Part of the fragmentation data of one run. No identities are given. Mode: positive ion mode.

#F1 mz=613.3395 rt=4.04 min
very strong (60-100%): 613.3408 | weak (0-5%): 303.0517

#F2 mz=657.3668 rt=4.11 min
very strong (60-100%): 657.3671

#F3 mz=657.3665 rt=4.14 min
very strong (60-100%): 657.3649

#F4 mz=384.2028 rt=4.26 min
very strong (60-100%): 384.2035 | medium (5-25%): 133.0853, 382.2003, 381.7054

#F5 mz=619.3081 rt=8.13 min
very strong (60-100%): 619.3081 | medium (5-25%): 499.3578 | weak (0-5%): 500.3626

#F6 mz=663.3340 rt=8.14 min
very strong (60-100%): 663.3356 | weak (0-5%): 543.3814

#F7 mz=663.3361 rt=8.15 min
very strong (60-100%): 663.3359 | medium (5-25%): 543.3854 | weak (0-5%): 544.3845

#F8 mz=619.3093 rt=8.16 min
very strong (60-100%): 619.3093 | medium (5-25%): 499.3606, 617.4264 | weak (0-5%): 500.3691

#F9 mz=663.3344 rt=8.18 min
very strong (60-100%): 663.3339 | medium (5-25%): 543.3885, 227.1944 | weak (0-5%): 622.3820

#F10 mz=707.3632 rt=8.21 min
very strong (60-100%): 707.3611 | medium (5-25%): 587.4149 | weak (0-5%): 705.4611

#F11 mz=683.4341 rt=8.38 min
very strong (60-100%): 683.4337

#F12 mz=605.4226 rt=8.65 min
very strong (60-100%): 605.4221 | weak (0-5%): 165.0872

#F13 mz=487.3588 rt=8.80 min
very strong (60-100%): 487.3589 | medium (5-25%): 296.3262

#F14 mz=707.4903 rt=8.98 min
very strong (60-100%): 707.4916 | weak (0-5%): 133.0839

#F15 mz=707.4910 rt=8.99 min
very strong (60-100%): 707.4915

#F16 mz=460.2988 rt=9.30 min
very strong (60-100%): 460.2966 | medium (5-25%): 144.0756, 333.1857, 177.1108

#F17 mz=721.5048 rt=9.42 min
very strong (60-100%): 721.5022 | weak (0-5%): 720.4167

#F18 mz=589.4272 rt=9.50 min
very strong (60-100%): 589.4268 | weak (0-5%): 589.3558

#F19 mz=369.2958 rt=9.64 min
very strong (60-100%): 369.2957 | medium (5-25%): 106.0858, 311.2924 | weak (0-5%): 354.3362

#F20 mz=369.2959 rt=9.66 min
very strong (60-100%): 369.2950 | medium (5-25%): 311.2944, 106.0867 | weak (0-5%): 354.3351

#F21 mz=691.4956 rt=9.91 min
very strong (60-100%): 691.4949 | weak (0-5%): 117.0890

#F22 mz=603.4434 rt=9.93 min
very strong (60-100%): 603.4445 | weak (0-5%): 601.4025

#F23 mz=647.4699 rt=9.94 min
very strong (60-100%): 647.4708

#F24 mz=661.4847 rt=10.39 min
very strong (60-100%): 661.4852 | weak (0-5%): 661.5745

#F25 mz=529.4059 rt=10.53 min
very strong (60-100%): 529.4056

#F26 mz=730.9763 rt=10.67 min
very strong (60-100%): 730.9797 | medium (5-25%): 133.0873, 177.1102, 421.2456, 701.3867, 166.0876, 377.2125, 144.0745, 117.0869

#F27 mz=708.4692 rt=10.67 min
very strong (60-100%): 708.4604 | medium (5-25%): 144.0799, 177.1131, 377.2126, 221.1393, 706.4930, 421.2361, 188.1001, 133.0824, 210.1133

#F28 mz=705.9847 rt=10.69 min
very strong (60-100%): 144.0774, 221.1369, 177.1116, 133.0866 | strong (25-60%): 188.1029, 166.0919, 421.2426, 210.1152

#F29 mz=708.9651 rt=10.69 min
very strong (60-100%): 708.9637 | medium (5-25%): 133.0860, 177.1129, 333.1904, 188.0995

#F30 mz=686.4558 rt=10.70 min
very strong (60-100%): 686.4489 | medium (5-25%): 133.0843, 144.0777, 177.1096

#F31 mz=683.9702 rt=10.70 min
very strong (60-100%): 177.1119, 133.0854 | strong (25-60%): 166.0885, 144.0775, 188.1004, 377.2146 | medium (5-25%): 232.1270, 265.1588, 221.1407, 134.0883

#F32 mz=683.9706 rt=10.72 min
very strong (60-100%): 133.0847, 144.0762 | strong (25-60%): 177.1126, 188.1028, 377.2095, 166.0890, 221.1350 | medium (5-25%): 155.0974, 117.0934, 175.0951, 210.1153

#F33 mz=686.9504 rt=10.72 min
very strong (60-100%): 686.9495 | medium (5-25%): 133.0874, 177.1116, 333.1866 | weak (0-5%): 166.0861, 144.0787, 685.4498, 421.2324, 289.1649, 165.0533, 419.2241, 243.1155, 188.1032

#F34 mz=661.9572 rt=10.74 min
very strong (60-100%): 166.0885, 177.1118, 133.0866, 144.0754 | strong (25-60%): 377.2119, 659.4706, 333.1875, 421.2398, 657.3763, 221.1384, 117.0919, 413.2765, 243.1180

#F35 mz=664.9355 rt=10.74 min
very strong (60-100%): 664.9355 | medium (5-25%): 166.0891, 144.0749, 177.1087, 133.0833, 188.1026

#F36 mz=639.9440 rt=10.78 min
very strong (60-100%): 177.1108, 133.0858, 144.0767, 377.2137 | strong (25-60%): 221.1378, 166.0889, 265.1655, 421.2378, 178.1136, 188.1004, 232.1263, 155.1005, 124.0788, 479.2507, 117.0888, 210.1157

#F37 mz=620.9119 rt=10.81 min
very strong (60-100%): 620.9116 | medium (5-25%): 188.1013, 144.0760, 166.0855, 133.0861 | weak (0-5%): 177.1093, 421.2378, 178.1149

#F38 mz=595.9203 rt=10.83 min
very strong (60-100%): 133.0855 | strong (25-60%): 177.1124, 166.0898, 144.0753, 210.1162, 188.1001 | medium (5-25%): 377.2162, 421.2437, 455.3344, 265.1613, 221.1389

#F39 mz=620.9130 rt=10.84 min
very strong (60-100%): 620.9119 | strong (25-60%): 144.0795 | medium (5-25%): 221.1394, 177.1080

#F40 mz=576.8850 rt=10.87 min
very strong (60-100%): 576.8882 | medium (5-25%): 177.1071

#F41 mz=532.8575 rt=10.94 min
very strong (60-100%): 532.8549 | medium (5-25%): 177.1093, 133.0853

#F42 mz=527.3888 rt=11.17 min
very strong (60-100%): 527.3910 | medium (5-25%): 469.3864 | weak (0-5%): 470.3796

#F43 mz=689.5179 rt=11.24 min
very strong (60-100%): 689.5173

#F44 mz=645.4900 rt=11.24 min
very strong (60-100%): 645.4905

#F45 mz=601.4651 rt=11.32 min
very strong (60-100%): 601.4650 | weak (0-5%): 177.1097

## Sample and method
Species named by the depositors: Homo sapiens
MS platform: maXis
Preparation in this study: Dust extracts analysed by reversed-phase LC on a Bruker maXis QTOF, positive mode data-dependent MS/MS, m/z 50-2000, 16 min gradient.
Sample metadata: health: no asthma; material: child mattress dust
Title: Mattress Dust
Tags: asthma
